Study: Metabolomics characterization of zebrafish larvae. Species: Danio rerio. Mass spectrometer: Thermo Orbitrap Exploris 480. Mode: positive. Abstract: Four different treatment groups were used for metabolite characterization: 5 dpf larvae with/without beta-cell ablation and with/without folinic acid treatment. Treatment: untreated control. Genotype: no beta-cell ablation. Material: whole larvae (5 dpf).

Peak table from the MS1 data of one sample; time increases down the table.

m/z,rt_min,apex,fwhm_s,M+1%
854.562,2.70,1.6e5,6,-
298.186,2.70,1.6e5,5,-
317.196,2.70,1.6e5,4,-
890.573,2.70,1.3e5,18,-
546.700,2.70,1.2e5,5,-
175.148,2.70,1.2e5,5,-
292.158,2.70,1.2e5,3,-
612.636,2.70,1.2e5,13,-
672.526,2.70,1.1e5,9,-
749.533,2.70,1.1e5,13,-
341.153,2.70,1.1e5,7,-
239.149,2.70,1.1e5,7,-
303.289,2.70,1.1e5,8,-
195.123,2.70,1.1e5,12,-
400.291,2.70,1.1e5,6,-
793.580,2.70,9.9e4,9,-
208.170,2.70,9.8e4,5,-
342.212,2.70,9.1e4,5,-
161.096,2.70,8.7e4,17,-
279.170,2.71,2.6e5,6,-
416.254,2.71,2.0e5,8,-
862.559,2.71,1.8e5,7,-
328.197,2.71,1.5e5,3,-
561.042,2.71,1.4e5,6,124
163.148,2.71,1.2e5,4,-
245.175,2.71,1.2e5,3,-
248.149,2.71,9.8e4,4,-
339.137,2.71,8.8e4,3,-
347.316,2.72,3.0e5,11,-
852.560,2.72,2.5e5,9,-
584.474,2.72,2.4e5,10,39
590.392,2.72,2.4e5,5,82
540.199,2.72,2.2e5,5,-
344.073,2.72,1.8e5,4,-
383.005,2.72,1.7e5,4,-
271.991,2.72,1.7e5,5,-
314.179,2.72,1.6e5,8,-
235.133,2.72,1.5e5,12,-
285.199,2.72,1.5e5,9,-
188.093,2.72,1.3e5,3,-
538.244,2.72,1.3e5,6,-
338.163,2.72,1.2e5,5,-
809.552,2.72,1.1e5,6,-
385.004,2.72,9.2e4,4,-
146.980,2.73,6.9e5,16,-
526.244,2.73,2.9e5,4,39
540.447,2.73,2.8e5,10,36
605.068,2.73,2.7e5,6,102
575.717,2.73,2.5e5,5,64
619.743,2.73,2.5e5,7,-
436.254,2.73,2.4e5,4,-
301.212,2.73,2.1e5,4,-
628.500,2.73,1.9e5,9,34
210.185,2.73,1.7e5,7,-
237.170,2.73,1.6e5,5,-
842.664,2.73,1.3e5,22,-
216.044,2.73,1.0e5,3,-
429.299,2.73,1.0e5,5,-
372.223,2.73,9.0e4,5,-
272.132,2.74,5.6e5,15,-
329.189,2.74,4.6e5,7,36
614.643,2.74,3.6e5,16,-
478.310,2.74,2.3e5,6,35
503.207,2.74,2.1e5,5,-
394.099,2.74,2.0e5,4,-
442.328,2.74,1.8e5,5,-
411.126,2.74,1.8e5,3,-
578.523,2.74,1.6e5,17,-
221.092,2.74,1.5e5,14,-
376.233,2.74,1.5e5,6,-
401.217,2.74,1.4e5,4,-
497.425,2.74,1.2e5,12,-
327.232,2.74,1.2e5,3,-
898.585,2.74,1.1e5,5,64
186.112,2.75,2.7e5,5,-
210.170,2.75,2.0e5,5,-
85.076,2.75,1.8e5,4,-
193.143,2.76,6.0e5,5,-
297.036,2.76,3.1e5,4,-
620.077,2.76,2.4e5,6,63
201.112,2.76,1.3e5,7,-
229.191,2.76,1.2e5,5,-
259.154,2.78,6.8e5,3,-
214.180,2.78,6.8e5,5,14
188.082,2.78,6.7e5,5,11
649.094,2.78,3.2e5,5,99
663.769,2.78,3.2e5,4,118
294.191,2.78,3.1e5,3,-
215.128,2.78,3.1e5,4,-
277.165,2.78,2.8e5,3,-
634.418,2.78,2.5e5,5,96
307.071,2.78,2.4e5,3,-
808.547,2.78,2.4e5,8,-
313.086,2.78,2.2e5,4,-
281.196,2.78,2.2e5,3,-
388.227,2.78,2.1e5,7,30
294.155,2.78,2.1e5,4,-
300.290,2.78,1.9e5,4,-
218.139,2.78,1.6e5,4,-
313.075,2.78,1.5e5,9,-
338.217,2.78,1.3e5,3,-
653.427,2.78,1.3e5,5,66
342.158,2.78,1.2e5,5,-
274.165,2.78,1.1e5,9,-
404.210,2.78,1.1e5,5,-
156.138,2.78,1.1e5,3,-
332.188,2.78,1.0e5,4,-
492.325,2.78,1.0e5,5,-
146.060,2.78,9.3e4,5,-
149.023,2.78,8.9e4,13,-
750.471,2.79,7.3e5,4,48
651.535,2.79,7.2e5,14,48
876.537,2.79,5.2e5,6,56
472.281,2.79,5.1e5,3,22
302.171,2.79,4.8e5,4,-
722.439,2.79,4.1e5,3,41
159.113,2.79,3.9e5,3,-
678.443,2.79,3.5e5,4,116
260.149,2.79,3.3e5,5,-
796.512,2.79,3.2e5,3,59
463.129,2.79,3.1e5,3,-
416.155,2.79,3.0e5,4,-
724.455,2.79,3.0e5,4,49
693.120,2.79,2.9e5,4,99
92.950,2.79,2.8e5,13,-
174.149,2.79,2.8e5,4,-
219.113,2.79,2.7e5,4,-
225.112,2.79,2.4e5,6,-
342.249,2.79,2.4e5,4,-
556.255,2.79,2.3e5,4,-
792.577,2.79,2.3e5,10,-
850.519,2.79,2.2e5,5,60
245.059,2.79,2.2e5,3,-
316.212,2.79,2.1e5,6,-
305.153,2.79,2.1e5,4,-
179.107,2.79,2.1e5,4,-
697.454,2.79,1.8e5,5,69
708.424,2.79,1.8e5,3,-
165.091,2.79,1.7e5,4,-
184.170,2.79,1.7e5,3,-
596.127,2.79,1.7e5,3,-
366.137,2.79,1.6e5,4,-
422.239,2.79,1.6e5,5,-
386.275,2.79,1.5e5,5,-
243.123,2.79,1.4e5,4,-
382.244,2.79,1.3e5,3,-
824.539,2.79,1.3e5,14,-
298.223,2.79,1.3e5,3,-
284.295,2.79,1.3e5,7,-
281.086,2.79,1.2e5,5,-
93.062,2.79,1.2e5,13,-
448.244,2.79,1.1e5,4,-
606.320,2.79,1.1e5,5,-
805.549,2.79,1.1e5,9,-
426.270,2.79,1.0e5,3,-
896.631,2.79,9.1e4,24,-
768.481,2.79,8.7e4,3,-
366.202,2.80,4.1e5,5,-
309.052,2.80,3.9e5,5,-
348.126,2.80,2.6e5,4,-
820.476,2.80,2.5e5,4,48
565.139,2.80,2.2e5,4,-
675.942,2.80,1.5e5,3,-
208.133,2.80,1.2e5,5,-
325.222,2.80,1.2e5,4,-
363.220,2.80,1.2e5,3,-
552.294,2.80,1.2e5,4,-
247.111,2.80,9.6e4,3,-
176.070,2.80,9.4e4,3,-
428.312,2.81,3.1e5,5,-
296.170,2.81,2.0e5,4,-
222.070,2.81,1.9e5,4,-
707.795,2.81,1.9e5,5,105
448.190,2.81,1.8e5,3,-
108.056,2.82,3.6e5,7,-
756.481,2.82,2.6e5,4,49
741.480,2.82,1.8e5,4,71
568.625,2.82,1.8e5,4,-
397.110,2.82,1.7e5,3,-
262.165,2.82,1.6e5,7,-
557.619,2.82,1.5e5,3,-
546.363,2.82,1.4e5,12,59
546.613,2.82,1.4e5,3,-
254.160,2.82,1.4e5,6,-
447.182,2.82,1.2e5,3,-
834.490,2.82,1.2e5,5,-
557.368,2.82,1.1e5,5,-
207.102,2.82,1.1e5,5,-
722.473,2.82,1.0e5,4,167
751.823,2.82,1.0e5,3,-
815.700,2.83,6.8e5,4,42
287.196,2.83,6.3e5,4,-
536.252,2.83,5.7e5,4,32
272.259,2.83,4.0e5,4,-
752.486,2.83,3.5e5,4,-
547.194,2.83,3.1e5,4,-
315.173,2.83,2.8e5,4,29
841.716,2.83,2.1e5,4,46
245.138,2.83,2.0e5,5,-
674.439,2.83,2.0e5,6,69
333.173,2.83,2.0e5,7,-
814.522,2.83,1.8e5,4,66
288.219,2.83,1.7e5,3,-
590.639,2.83,1.7e5,3,-
702.471,2.83,1.6e5,6,-
719.467,2.83,1.6e5,5,56
148.039,2.83,1.6e5,11,-
356.132,2.83,1.4e5,3,-
579.632,2.83,1.3e5,4,-
205.159,2.83,1.2e5,4,-
780.481,2.83,1.1e5,3,-
785.507,2.83,9.7e4,3,76
737.146,2.83,9.5e4,3,104
257.092,2.84,7.6e5,4,-
198.149,2.84,7.4e5,4,-
216.159,2.84,7.1e5,3,-
324.138,2.84,5.3e5,3,-
378.358,2.84,5.2e5,15,28
270.191,2.84,5.0e5,4,-
813.685,2.84,4.1e5,3,58
298.101,2.84,3.2e5,4,-
200.164,2.84,2.9e5,3,-
209.138,2.84,2.8e5,4,-
239.103,2.84,2.3e5,5,-
268.089,2.84,2.1e5,3,-
172.097,2.84,2.0e5,3,-
612.410,2.84,1.9e5,4,-
801.685,2.84,1.5e5,3,-
459.146,2.84,1.4e5,3,-
476.149,2.84,1.4e5,3,-
478.164,2.84,1.3e5,5,-
204.123,2.84,1.3e5,5,-
316.112,2.84,1.2e5,3,-
510.436,2.84,1.2e5,15,-
379.300,2.85,6.3e5,3,25
787.669,2.85,6.1e5,4,52
887.564,2.85,5.8e5,18,-
580.147,2.85,5.5e5,3,-
160.133,2.85,5.1e5,3,-
358.140,2.85,5.0e5,4,-
361.331,2.85,4.3e5,15,32
422.384,2.85,4.3e5,9,31
313.148,2.85,4.0e5,3,-
705.589,2.85,3.9e5,3,-
636.423,2.85,3.8e5,3,27
414.296,2.85,3.2e5,3,-
286.102,2.85,3.2e5,6,-
361.107,2.85,2.9e5,3,-
716.450,2.85,2.6e5,3,-
253.164,2.85,2.5e5,4,-
676.455,2.85,2.4e5,5,-
648.424,2.85,2.0e5,5,-
376.223,2.85,1.9e5,7,-
466.410,2.85,1.9e5,12,-
759.638,2.85,1.9e5,3,-
653.548,2.85,1.7e5,22,-
223.154,2.85,1.7e5,4,-
258.170,2.85,1.7e5,3,-
314.217,2.85,1.7e5,3,-
439.147,2.85,1.7e5,3,-
358.111,2.85,1.5e5,5,-
334.332,2.85,1.4e5,4,-
175.086,2.85,1.4e5,3,-
405.358,2.85,1.3e5,7,-
297.081,2.85,1.2e5,11,-
662.438,2.85,1.2e5,3,-
660.423,2.85,1.1e5,3,-
304.121,2.85,1.1e5,4,-
812.540,2.85,9.9e4,20,-
235.913,2.85,9.3e4,13,-
318.173,2.85,8.9e4,7,-
377.157,2.87,6.6e5,4,23
434.174,2.87,6.4e5,3,-
839.560,2.87,5.2e5,28,-
550.351,2.87,4.5e5,3,-
432.250,2.87,2.8e5,3,-
179.078,2.87,2.6e5,3,-
267.180,2.87,2.6e5,4,-
269.071,2.87,2.5e5,3,-
620.392,2.87,2.4e5,3,-
500.374,2.87,2.3e5,3,-
622.408,2.87,2.2e5,4,58
676.419,2.87,2.0e5,4,-
340.233,2.87,1.4e5,4,-
694.466,2.87,1.3e5,3,-
177.048,2.87,1.3e5,3,-
862.560,2.87,1.1e5,7,-
100.076,2.87,9.2e4,5,-
704.486,2.87,8.7e4,3,-
461.337,2.88,7.9e5,4,39
439.354,2.88,7.1e5,4,34
372.311,2.88,6.5e5,4,27
474.357,2.88,5.8e5,3,27
278.088,2.88,5.5e5,4,-
256.090,2.88,4.5e5,5,-
371.327,2.88,4.4e5,3,-
422.327,2.88,3.8e5,3,-
448.343,2.88,3.8e5,3,36
666.434,2.88,3.8e5,4,35
528.273,2.88,3.7e5,3,-
606.376,2.88,3.4e5,3,-
386.326,2.88,3.4e5,3,-
142.087,2.88,3.2e5,3,-
594.377,2.88,3.0e5,4,-
533.326,2.88,3.0e5,3,-
457.364,2.88,2.9e5,3,-
480.278,2.88,2.7e5,4,-
524.335,2.88,2.5e5,3,-
489.368,2.88,2.3e5,3,-
416.255,2.88,2.1e5,4,-
863.565,2.88,2.0e5,19,-
176.074,2.88,1.9e5,4,-
573.303,2.88,1.9e5,3,-
504.281,2.88,1.9e5,3,-
690.434,2.88,1.8e5,4,-
483.379,2.88,1.7e5,4,-
310.131,2.88,1.4e5,10,-
418.296,2.88,1.4e5,3,-
816.538,2.88,1.4e5,20,-
284.207,2.88,1.3e5,5,-
230.140,2.88,1.2e5,7,-
232.191,2.88,1.2e5,4,-
323.206,2.88,1.2e5,3,-
142.337,2.88,1.1e5,3,-
508.304,2.88,1.1e5,3,-
402.269,2.88,1.1e5,3,-
142.083,2.88,1.0e5,3,-
516.309,2.89,8.0e5,4,37
482.324,2.89,7.9e5,3,-
636.315,2.89,7.3e5,3,34
603.293,2.89,6.0e5,4,-
370.295,2.89,5.8e5,4,-
508.341,2.89,5.6e5,4,-
433.306,2.89,5.5e5,4,-
184.073,2.89,5.3e5,4,-
358.295,2.89,4.7e5,3,-
546.355,2.89,4.7e5,3,28
556.339,2.89,4.4e5,3,33
392.280,2.89,4.0e5,3,31
385.274,2.89,3.6e5,3,-
445.106,2.89,3.5e5,4,-
356.280,2.89,3.4e5,3,-
492.308,2.89,3.3e5,3,-
344.280,2.89,3.1e5,3,-
478.293,2.89,3.1e5,3,-
308.070,2.89,3.0e5,3,-
627.292,2.89,2.7e5,3,-
240.232,2.89,2.6e5,3,-
335.189,2.89,2.6e5,3,-
636.388,2.89,2.6e5,3,-
368.280,2.89,2.3e5,3,-
583.324,2.89,2.2e5,4,-
484.363,2.89,2.1e5,3,-
448.035,2.89,2.1e5,4,-
243.059,2.89,2.1e5,3,-
506.324,2.89,2.1e5,3,-
214.180,2.89,2.0e5,5,-
438.298,2.89,2.0e5,2,-
510.356,2.89,1.9e5,3,-
591.353,2.89,1.7e5,5,-
622.371,2.89,1.6e5,3,-
387.322,2.89,1.6e5,2,-
610.372,2.89,1.6e5,3,-
450.034,2.89,1.5e5,3,-
273.181,2.89,1.4e5,4,-
558.320,2.89,1.4e5,3,-
588.366,2.89,1.3e5,5,-
680.387,2.89,1.3e5,5,-
159.124,2.89,1.2e5,5,-
650.404,2.89,1.1e5,4,-
434.265,2.89,1.1e5,3,-
332.331,2.90,7.9e5,4,33
461.113,2.90,7.5e5,4,-
268.118,2.90,6.3e5,4,-
621.303,2.90,5.6e5,3,28
361.274,2.90,3.9e5,3,-
584.334,2.90,3.7e5,3,-
630.421,2.90,3.6e5,3,-
489.096,2.90,3.2e5,3,-
596.353,2.90,3.2e5,2,-
454.293,2.90,3.1e5,3,-
508.222,2.90,3.1e5,5,-
524.300,2.90,3.0e5,4,-
397.311,2.90,2.9e5,5,-
396.311,2.90,2.7e5,3,-
502.291,2.90,2.7e5,3,-
360.363,2.90,2.6e5,3,-
366.264,2.90,2.6e5,4,-
480.308,2.90,2.5e5,3,-
645.304,2.90,2.4e5,4,-
462.321,2.90,2.4e5,3,-
614.427,2.90,2.3e5,3,-
196.097,2.90,2.3e5,4,-
420.311,2.90,2.2e5,3,-
638.330,2.90,1.9e5,4,-
662.330,2.90,1.8e5,3,-
316.248,2.90,1.7e5,3,-
597.305,2.90,1.7e5,3,-
436.306,2.90,1.7e5,3,-
420.158,2.90,1.6e5,3,-
